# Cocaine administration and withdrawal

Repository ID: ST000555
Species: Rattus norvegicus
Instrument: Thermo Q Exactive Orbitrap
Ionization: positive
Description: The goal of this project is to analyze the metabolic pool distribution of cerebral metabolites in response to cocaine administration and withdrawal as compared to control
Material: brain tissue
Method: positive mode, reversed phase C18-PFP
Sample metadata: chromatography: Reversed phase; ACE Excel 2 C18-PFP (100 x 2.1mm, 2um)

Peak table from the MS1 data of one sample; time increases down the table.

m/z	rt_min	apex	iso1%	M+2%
415.8	5.72	2.9e4	-	-
969.4	5.72	2.5e4	-	-
453.4	5.72	2.5e4	-	-
458.5	5.72	2.5e4	-	-
701.6	5.72	2.4e4	-	-
331.4	5.73	1.1e5	-	-
315.1	5.73	5.9e4	-	-
367.4	5.73	5.2e4	-	-
332.3	5.73	5.1e4	37	-
920.4	5.73	4.5e4	-	-
730.6	5.73	3.7e4	-	-
649.7	5.73	3.5e4	-	-
704.5	5.73	3.4e4	-	-
618.3	5.73	3.4e4	-	-
387.3	5.73	3.2e4	-	-
655.3	5.73	3.1e4	-	-
699.3	5.73	3.0e4	-	-
886.9	5.73	2.7e4	-	-
589.5	5.73	2.6e4	-	-
876.8	5.73	2.5e4	-	-
723.7	5.73	2.4e4	-	-
795.4	5.73	2.4e4	-	-
760.8	5.73	2.4e4	-	-
696.6	5.74	3.6e4	-	-
368.5	5.74	2.9e4	-	-
561.6	5.74	2.8e4	-	-
538.3	5.74	6.2e4	-	-
641.9	5.74	6.1e4	-	-
548.2	5.74	3.5e4	-	-
759.7	5.74	2.4e4	-	-
256.4	5.75	2.8e4	-	-
722.3	5.76	6.5e4	22	21
698.2	5.76	3.5e4	-	-
383.4	5.76	2.9e4	-	-
529.5	5.76	2.4e4	-	-
361.3	5.77	7.2e4	-	-
372.4	5.77	4.8e4	-	-
308.2	5.77	4.5e4	-	-
205.2	5.77	4.1e4	-	-
313.3	5.77	3.4e4	-	-
